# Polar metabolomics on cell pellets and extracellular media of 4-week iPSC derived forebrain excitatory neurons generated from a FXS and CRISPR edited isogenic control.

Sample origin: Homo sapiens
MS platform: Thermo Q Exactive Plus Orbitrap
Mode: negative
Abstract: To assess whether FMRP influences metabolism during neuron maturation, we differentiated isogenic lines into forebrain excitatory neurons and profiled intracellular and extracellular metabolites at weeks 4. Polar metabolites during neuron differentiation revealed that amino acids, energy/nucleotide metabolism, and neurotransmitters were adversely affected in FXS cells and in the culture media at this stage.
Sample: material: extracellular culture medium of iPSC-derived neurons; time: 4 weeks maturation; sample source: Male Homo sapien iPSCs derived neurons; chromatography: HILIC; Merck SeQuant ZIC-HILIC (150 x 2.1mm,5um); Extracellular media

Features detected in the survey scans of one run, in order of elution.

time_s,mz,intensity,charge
270,192.052,2.7e5,-
270,165.030,2.6e5,-
270,194.093,2.6e5,-
270,224.069,2.4e5,-
270,147.043,2.3e5,-
270,262.095,2.3e5,-
270,143.082,2.2e5,-
270,245.104,2.1e5,-
272,179.057,1.3e6,-
272,80.000,7.5e5,-
272,106.043,6.4e5,-
272,164.057,6.0e5,-
272,132.029,5.6e5,-
272,96.032,5.5e5,-
272,168.041,5.4e5,-
272,180.041,5.2e5,-
272,127.014,4.6e5,-
272,182.056,4.4e5,-
272,139.061,4.3e5,-
272,176.065,4.2e5,-
272,217.109,4.1e5,-
272,207.052,4.0e5,-
272,137.058,4.0e5,-
272,106.004,3.9e5,-
272,156.031,3.7e5,-
272,112.014,3.7e5,-
272,129.030,3.6e5,-
272,166.025,3.5e5,-
272,165.066,3.5e5,-
272,142.061,3.3e5,-
272,195.088,3.2e5,-
272,154.025,3.1e5,-
272,209.067,3.0e5,-
272,126.066,2.8e5,-
272,125.054,2.6e5,-
272,106.075,2.4e5,-
272,102.008,2.4e5,-
272,162.054,2.3e5,-
273,220.084,6.3e5,-
273,199.081,4.2e5,-
273,221.104,4.0e5,-
273,306.111,3.1e5,-
273,287.127,2.9e5,-
273,147.019,2.9e5,-
273,261.111,2.8e5,-
273,225.078,2.6e5,-
273,228.100,2.5e5,-
273,274.095,2.5e5,-
273,243.089,2.5e5,-
273,254.069,2.4e5,-
273,268.132,2.4e5,-
273,295.132,2.1e5,-
276,172.957,7.0e5,-
277,130.050,2.7e5,-
277,209.058,2.3e5,-
279,85.003,5.4e5,-
279,96.032,4.5e5,-
279,156.031,3.7e5,-
279,93.019,3.4e5,-
279,207.052,3.0e5,-
279,154.025,3.0e5,-
279,147.019,2.8e5,-
279,137.058,2.8e5,-
279,129.031,2.7e5,-
279,162.041,2.6e5,-
279,213.097,2.2e5,-
279,225.053,2.2e5,-
279,156.041,2.1e5,-
280,195.052,2.3e5,-
282,148.070,4.8e5,-
282,161.054,2.3e5,-
283,112.984,3.3e5,-
283,204.064,2.6e5,-
284,306.058,4.3e5,-
284,235.121,2.5e5,-
287,164.063,5.0e5,-
287,72.992,3.9e5,-
287,142.050,3.8e5,-
287,202.109,2.5e5,-
287,195.052,2.3e5,-
289,106.043,6.3e5,-
289,163.069,5.3e5,-
289,96.032,4.0e5,-
289,112.998,3.9e5,-
289,85.039,3.8e5,-
289,126.066,3.4e5,-
289,96.019,3.4e5,-
289,133.015,3.2e5,-
289,209.067,3.2e5,-
289,235.083,2.7e5,-
289,224.069,2.6e5,-
289,195.088,2.5e5,-
289,229.092,2.4e5,-
289,248.115,2.2e5,-
289,265.096,2.1e5,-
290,237.124,8.5e5,-
290,220.101,8.2e5,-
290,279.039,8.0e5,1
290,311.169,7.1e5,1
290,121.028,6.8e5,-
290,293.176,6.4e5,-
290,170.091,5.4e5,-
290,169.097,4.6e5,-
290,132.045,4.5e5,-
290,165.067,4.5e5,-
290,297.153,3.1e5,-
290,538.194,2.9e5,-
290,416.098,1.2e6,1
291,265.148,3.0e5,-
291,339.200,2.3e5,1
293,164.082,1.4e6,-
293,242.105,8.6e5,-
293,192.066,7.8e5,-
293,252.100,6.9e5,-
293,119.043,6.2e5,-
293,195.067,5.5e5,-
293,162.055,5.4e5,-
293,129.045,5.1e5,-
293,139.014,4.8e5,-
293,273.111,4.5e5,-
293,256.095,4.3e5,-
293,110.071,4.1e5,-
293,204.052,4.1e5,-
293,241.121,4.0e5,-
293,175.025,4.0e5,-
293,120.032,3.9e5,-
293,139.061,3.8e5,-
293,163.025,3.6e5,-
293,124.059,3.5e5,-
293,137.058,3.4e5,-
293,228.053,3.3e5,-
293,203.076,3.2e5,-
293,206.057,3.2e5,-
293,129.030,3.1e5,-
293,125.054,2.9e5,-
293,161.054,2.8e5,-
293,228.100,2.6e5,-
293,295.132,2.5e5,-
293,224.069,2.2e5,-
294,144.043,5.1e5,-
294,221.068,4.9e5,-
294,174.030,4.9e5,-
294,170.072,4.6e5,-
294,188.046,4.3e5,-
294,167.045,3.7e5,-
294,192.041,3.7e5,-
294,199.081,3.7e5,-
294,224.058,3.6e5,-
294,179.093,3.6e5,-
294,197.046,3.5e5,-
294,166.025,3.1e5,-
294,185.057,2.9e5,-
294,219.052,2.9e5,-
294,93.019,2.9e5,-
294,223.083,2.8e5,-
294,229.109,2.5e5,-
294,326.137,2.5e5,-
294,244.095,2.2e5,-
294,246.063,2.1e5,-
294,258.111,2.1e5,-
296,121.028,8.1e5,-
296,135.044,5.0e5,-
296,267.066,3.9e5,1
298,229.084,1.1e6,-
298,227.105,1.1e6,-
298,257.116,9.1e5,1
298,267.100,8.5e5,-
298,269.116,7.4e5,-
298,222.078,7.0e5,-
298,220.084,6.9e5,-
298,186.067,6.7e5,-
298,249.089,6.5e5,-
298,215.105,5.6e5,-
298,160.070,5.5e5,-
298,163.051,5.5e5,-
298,238.073,5.2e5,-
298,134.059,4.9e5,-
298,208.062,4.9e5,-
298,173.065,4.7e5,-
298,296.127,4.6e5,-
298,156.031,4.4e5,-
298,175.098,4.2e5,-
298,145.059,4.2e5,-
298,181.072,3.9e5,-
298,204.077,3.9e5,-
298,103.029,3.8e5,-
298,211.062,3.8e5,-
298,168.077,3.8e5,-
298,256.121,3.6e5,-
298,147.075,3.1e5,-
298,112.998,3.1e5,-
298,225.053,2.7e5,-
298,270.100,2.6e5,-
298,229.092,2.6e5,-
298,202.109,2.5e5,-
298,299.127,2.4e5,-
298,223.083,2.4e5,-
298,256.103,2.4e5,-
298,242.116,2.3e5,-
298,320.127,2.1e5,-
